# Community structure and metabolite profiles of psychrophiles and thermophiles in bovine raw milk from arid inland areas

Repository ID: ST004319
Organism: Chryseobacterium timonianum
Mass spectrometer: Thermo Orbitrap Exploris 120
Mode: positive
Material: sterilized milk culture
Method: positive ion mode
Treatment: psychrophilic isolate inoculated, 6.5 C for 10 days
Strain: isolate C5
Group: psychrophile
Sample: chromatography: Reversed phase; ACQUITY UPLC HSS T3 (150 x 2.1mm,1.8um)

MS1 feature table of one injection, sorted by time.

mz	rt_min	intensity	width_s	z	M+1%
294.244	6.13	1.4e5	3	-	-
445.342	6.13	1.1e5	3	-	-
327.009	6.13	7.8e4	6	-	-
709.402	6.13	5.1e4	5	-	-
126.055	6.13	5.0e4	4	-	-
423.182	6.13	4.9e4	3	-	-
199.170	6.14	2.1e5	3	-	-
316.226	6.14	1.3e5	3	-	-
312.363	6.14	1.0e5	3	-	-
550.420	6.14	5.5e4	4	-	-
283.228	6.14	5.0e4	3	-	-
570.459	6.14	4.8e4	7	-	-
468.391	6.14	4.8e4	1	-	-
324.252	6.14	1.9e5	2	-	-
111.117	6.14	1.7e5	4	-	-
277.180	6.14	1.2e5	3	-	-
331.181	6.14	1.2e5	2	-	-
504.282	6.14	8.2e4	3	-	-
797.323	6.14	7.2e4	1	-	-
316.159	6.14	6.7e4	2	-	-
475.347	6.14	6.1e4	19	-	-
214.062	6.15	1.0e5	2	-	-
318.265	6.15	9.9e4	2	-	-
422.198	6.15	9.6e4	2	-	-
293.212	6.15	7.8e4	14	-	-
730.470	6.15	6.0e4	4	-	-
731.541	6.15	5.5e4	2	-	-
741.445	6.15	5.4e4	2	-	-
423.361	6.15	5.3e4	3	-	-
333.205	6.15	5.0e4	3	-	-
884.735	6.15	4.7e4	2	-	-
808.583	6.15	8.6e4	10	-	-
325.217	6.15	7.5e4	1	-	-
444.180	6.15	6.5e4	2	-	-
104.107	6.15	6.1e4	2	-	-
654.640	6.15	5.6e4	4	-	-
734.571	6.15	5.3e4	7	-	-
763.605	6.15	4.8e4	4	-	-
708.398	6.16	1.4e5	12	-	-
413.197	6.16	1.3e5	3	-	-
509.237	6.16	1.2e5	3	-	-
473.364	6.16	1.0e5	3	-	-
277.217	6.16	8.5e4	14	-	-
223.170	6.16	7.9e4	4	-	-
721.475	6.16	7.7e4	14	-	-
835.668	6.16	7.4e4	6	-	-
953.543	6.16	7.2e4	14	-	-
323.221	6.16	5.5e4	4	-	-
251.201	6.16	5.1e4	1	-	-
280.264	6.16	2.1e5	3	-	-
668.969	6.16	9.2e4	16	-	-
340.286	6.16	8.3e4	3	-	-
393.208	6.16	7.5e4	2	-	-
263.238	6.16	7.2e4	3	-	-
395.185	6.16	6.4e4	3	-	-
313.238	6.16	5.7e4	17	-	-
226.952	6.16	5.3e4	4	-	-
380.340	6.16	1.7e5	33	-	-
320.257	6.16	1.3e5	3	-	-
455.354	6.16	9.6e4	3	-	-
273.168	6.16	9.5e4	23	-	-
857.509	6.16	6.7e4	7	-	-
457.223	6.16	6.3e4	2	-	-
717.445	6.16	5.3e4	2	-	-
383.205	6.16	5.3e4	1	-	-
390.299	6.16	5.2e4	3	-	-
453.191	6.16	4.8e4	2	-	-
395.368	6.17	7.1e4	14	-	-
280.097	6.17	6.4e4	4	-	-
339.319	6.17	6.1e4	4	-	-
424.364	6.17	5.8e4	3	-	-
258.244	6.17	5.5e4	3	-	-
350.343	6.17	2.2e5	3	1	26
368.354	6.17	1.7e5	3	-	-
237.186	6.17	1.4e5	7	-	-
919.738	6.17	8.2e4	5	-	-
533.203	6.17	6.0e4	2	-	-
533.361	6.17	4.8e4	2	-	-
326.379	6.18	2.6e5	3	1	24
203.180	6.18	1.5e5	3	-	-
473.218	6.18	1.0e5	3	-	-
574.410	6.18	9.3e4	3	-	-
225.061	6.18	7.0e4	2	-	-
645.480	6.18	7.0e4	3	-	-
518.891	6.18	6.4e4	3	-	-
652.501	6.18	5.2e4	2	-	-
399.182	6.18	5.2e4	2	-	-
399.850	6.18	1.3e5	5	-	-
201.164	6.18	1.1e5	9	-	-
299.063	6.18	1.1e5	3	-	-
453.336	6.19	9.6e4	7	-	-
221.191	6.19	7.9e4	2	-	-
704.581	6.19	7.2e4	12	-	-
535.204	6.19	6.3e4	5	-	-
593.413	6.19	6.0e4	2	-	-
482.407	6.19	6.0e4	12	-	-
407.185	6.19	1.6e5	4	-	-
739.538	6.19	1.1e5	2	2	82
518.470	6.19	8.4e4	1	-	-
418.337	6.19	7.0e4	2	-	-
